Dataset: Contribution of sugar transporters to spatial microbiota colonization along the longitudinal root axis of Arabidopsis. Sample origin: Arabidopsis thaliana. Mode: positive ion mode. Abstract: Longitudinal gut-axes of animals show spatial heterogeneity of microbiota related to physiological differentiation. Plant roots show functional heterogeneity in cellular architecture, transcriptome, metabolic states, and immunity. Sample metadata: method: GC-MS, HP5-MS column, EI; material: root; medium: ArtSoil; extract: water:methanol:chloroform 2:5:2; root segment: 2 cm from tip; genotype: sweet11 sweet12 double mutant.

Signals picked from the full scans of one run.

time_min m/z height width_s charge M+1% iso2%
15.13 355.1 9.0e4 2 1 35 24
15.13 503.2 9.0e4 2 1 51 -
15.13 341.0 7.8e4 2 1 33 21
15.13 207.0 6.2e4 2 1 21 12
15.13 415.1 4.1e4 2 1 42 29
15.13 505.2 3.4e4 2 1 39 15
15.13 295.1 2.4e4 2 1 33 21
15.13 327.0 2.0e4 2 1 32 23
15.13 461.0 1.9e4 2 1 41 -
15.13 401.0 1.7e4 2 1 35 23
15.34 204.1 2.4e4 2 1 23 10
15.44 293.2 3.3e4 2 1 28 8
15.53 117.1 1.4e4 2 1 16 -
15.54 286.2 1.5e4 2 1 25 6
15.55 292.1 1.9e4 2 1 30 14
15.55 319.1 1.3e4 2 1 30 18
15.58 221.1 2.0e4 2 1 27 16
15.64 313.3 8.8e5 2 1 25 7
15.64 117.0 6.7e5 2 1 10 4
15.64 132.0 3.7e5 2 - - -
15.64 73.1 3.6e5 2 1 10 -
15.64 75.0 2.8e5 2 1 8 6
15.64 129.0 2.7e5 2 1 14 -
15.64 145.1 2.3e5 2 1 14 -
15.64 131.0 1.1e5 2 - - -
15.64 328.3 8.5e4 2 1 27 7
15.64 201.1 8.2e4 2 1 19 6
15.64 133.0 7.2e4 2 - - -
15.64 285.2 4.9e4 2 1 24 7
15.64 269.2 4.8e4 2 1 22 24
15.64 69.1 4.8e4 2 - - -
15.64 116.0 3.4e4 2 - - -
15.64 83.1 3.3e4 2 - - -
15.64 97.1 3.1e4 2 - - -
15.64 95.1 3.0e4 2 - - -
15.64 187.1 3.0e4 2 - - -
15.64 185.1 2.8e4 2 1 17 -
15.64 159.1 2.6e4 2 1 17 7
15.64 98.1 2.5e4 1 - - -
15.64 243.2 2.4e4 2 1 22 8
15.64 81.1 2.4e4 2 - - -
15.64 143.0 2.3e4 2 - - -
15.64 134.0 2.0e4 2 - - -
15.64 229.1 1.9e4 2 1 27 8
15.64 111.1 1.8e4 2 - - -
15.64 171.1 1.7e4 2 1 20 -
15.64 67.1 1.7e4 2 - - -
15.64 257.2 1.7e4 2 1 26 9
15.64 61.0 1.5e4 2 1 10 7
15.64 72.1 1.5e4 2 - - -
15.64 71.1 1.5e4 2 - - -
15.64 105.0 1.4e4 2 - - -
15.64 84.1 1.4e4 2 - - -
16.24 305.1 5.9e4 2 1 30 14
16.24 217.1 5.6e4 2 1 19 10
16.24 319.1 1.5e4 2 - - -
16.25 318.1 3.0e4 2 - - -
16.25 191.1 2.9e4 2 1 23 -
16.25 265.1 1.6e4 3 1 31 -
16.26 73.1 1.4e5 2 1 9 -
16.26 325.0 1.4e4 2 1 34 -
16.27 355.1 3.1e5 2 1 35 24
16.27 147.1 1.5e5 2 1 16 9
16.27 281.0 1.5e5 2 1 28 17
16.27 221.1 1.5e5 2 1 24 13
16.27 207.0 6.3e4 2 1 22 13
16.27 429.1 5.2e4 2 1 40 28
16.27 341.0 4.7e4 2 1 30 22
16.27 415.1 3.3e4 2 1 38 30
16.27 503.2 3.0e4 2 1 49 -
16.27 295.1 2.7e4 2 1 30 20
16.27 401.0 2.5e4 2 1 36 28
16.27 267.0 2.1e4 2 1 24 18
16.27 327.0 1.8e4 2 1 30 23
16.68 221.1 1.7e4 2 1 24 16
16.91 314.3 1.7e4 2 1 29 10
16.99 357.2 2.3e4 2 1 30 11
17.06 81.1 2.4e4 2 - - -
17.06 341.3 8.7e5 2 1 28 8
17.06 117.0 6.7e5 1 1 10 4
17.06 132.0 3.8e5 2 - - -
17.06 73.1 3.4e5 2 1 10 -
17.06 129.0 2.8e5 1 1 13 -
17.06 145.1 2.6e5 2 1 14 -
17.06 75.0 2.5e5 2 1 8 6
17.06 356.3 1.2e5 2 1 28 8
17.06 131.0 9.8e4 2 - - -
17.06 201.1 9.7e4 2 1 18 6
17.06 133.1 8.7e4 2 - - -
17.06 313.3 5.7e4 2 1 25 -
17.06 69.1 5.0e4 2 - - -
17.06 297.2 4.8e4 2 1 26 -
17.06 83.1 3.7e4 1 - - -
17.06 97.1 3.4e4 2 - - -
17.06 116.0 3.4e4 2 - - -
17.06 185.1 3.4e4 1 1 15 -
17.06 187.1 3.3e4 2 - - -
17.06 257.2 3.1e4 2 1 26 7
17.06 95.1 2.9e4 2 - - -
17.06 159.1 2.7e4 2 1 18 7
17.06 98.1 2.6e4 1 - - -
17.06 143.0 2.4e4 2 1 19 -
17.06 111.1 2.2e4 1 - - -
17.06 134.0 2.2e4 1 - - -
17.06 171.1 2.0e4 2 1 16 -
17.06 243.2 1.9e4 2 1 28 7
17.06 71.1 1.9e4 2 - - -
17.06 67.1 1.8e4 2 - - -
17.06 271.2 1.6e4 2 1 26 11
17.06 84.1 1.4e4 2 - - -
17.06 72.1 1.4e4 2 - - -
17.06 109.1 1.4e4 1 - - -
17.06 215.1 1.3e4 1 1 23 -
17.09 299.1 1.6e4 2 - - -
17.12 414.2 1.4e4 1 1 32 17
17.29 147.1 1.6e5 2 1 17 9
17.29 73.1 1.6e5 2 1 9 -
17.29 429.1 2.5e5 2 1 43 -
17.29 355.1 2.5e5 2 1 35 23
17.29 221.1 1.8e5 2 1 23 14
17.29 281.0 1.4e5 2 1 27 17
17.29 207.0 7.9e4 2 1 23 14
17.29 431.1 7.6e4 2 1 29 12
17.29 341.0 5.7e4 2 1 34 24
17.29 295.1 4.6e4 2 1 30 19
17.29 267.0 2.7e4 2 1 26 17
17.29 401.0 2.6e4 2 1 38 -
17.29 415.1 2.5e4 2 1 43 30
17.29 327.0 1.7e4 2 1 32 22
17.29 503.1 1.7e4 2 1 53 -
17.29 325.0 1.6e4 2 1 33 -
17.29 369.1 1.5e4 2 1 40 27
17.69 221.1 1.4e4 2 1 26 16
17.92 73.0 2.1e4 2 - - -
17.92 387.2 1.5e4 2 1 31 24
17.92 299.1 1.6e4 2 1 26 13
18.24 281.0 2.1e5 2 1 28 18
18.24 221.1 2.1e5 2 1 24 14
18.24 355.1 2.0e5 2 1 36 24
18.24 147.1 1.8e5 2 1 16 8
18.24 73.1 1.7e5 2 1 10 -
18.24 207.0 1.0e5 2 1 21 12
18.24 431.1 6.1e4 2 1 31 13
18.24 295.1 6.1e4 2 1 30 18
18.24 341.0 6.0e4 2 1 32 23
18.24 505.1 3.6e4 1 1 36 16
18.24 267.0 2.9e4 2 1 27 18
18.24 369.1 2.7e4 1 1 41 22
18.24 327.0 2.1e4 2 1 35 25
18.24 325.0 1.6e4 2 - - -
18.24 265.0 1.5e4 2 1 30 -
18.24 429.1 2.0e5 1 1 42 -
18.24 503.2 9.5e4 2 1 52 -
18.24 415.1 3.0e4 2 1 44 30
18.24 401.0 2.6e4 2 1 39 28
18.24 191.0 1.3e4 2 1 23 -
18.63 221.1 1.4e4 2 1 23 15
19.13 355.1 3.4e5 2 1 36 24
19.13 221.1 2.5e5 2 1 24 15
19.13 281.0 2.3e5 2 1 28 18
19.13 147.0 2.0e5 2 1 16 8
19.13 73.1 1.8e5 2 1 9 -
19.13 207.0 1.2e5 2 1 22 13
19.13 295.1 8.0e4 1 1 29 17
19.13 341.0 6.6e4 2 1 34 24
19.13 415.1 3.4e4 2 1 41 29
19.13 267.0 3.3e4 2 1 26 20
19.13 369.1 3.3e4 2 1 37 25
19.13 327.0 2.4e4 2 1 29 21
19.13 265.0 1.5e4 2 - - -
19.13 205.0 1.4e4 2 - - -
19.13 429.1 1.6e5 2 1 42 -
19.13 503.2 8.0e4 2 1 50 -
19.13 431.1 5.3e4 1 1 29 12
19.13 401.0 3.0e4 1 1 35 25
19.13 505.2 2.9e4 2 1 36 14
19.13 325.0 1.8e4 2 1 33 -
19.13 279.1 1.4e4 2 - - -
19.96 271.1 6.5e4 2 1 24 13
19.96 103.0 4.1e4 2 1 11 6
19.96 243.1 3.9e4 2 1 22 27
19.96 129.0 3.8e4 2 1 15 -
19.96 204.1 1.8e4 2 - - -
19.96 331.1 1.6e4 2 1 36 24
19.96 361.2 5.3e5 2 1 32 15
19.96 73.1 2.9e5 2 1 9 -
19.96 221.1 2.8e5 2 1 23 14
19.96 147.1 2.6e5 2 1 16 10
19.96 281.0 2.2e5 2 1 28 19
19.96 217.1 1.7e5 2 1 24 12
19.96 207.0 1.4e5 2 1 21 13
19.96 295.1 9.1e4 2 1 31 19
19.96 437.2 8.4e4 2 1 39 20
19.96 169.0 5.4e4 2 1 17 9
19.96 191.0 3.7e4 2 1 22 23
19.96 267.0 3.7e4 2 1 28 18
19.96 451.2 3.4e4 2 1 41 21
19.96 319.1 3.1e4 2 1 35 19
19.96 205.1 2.8e4 2 - - -
19.96 327.0 2.4e4 2 1 31 25
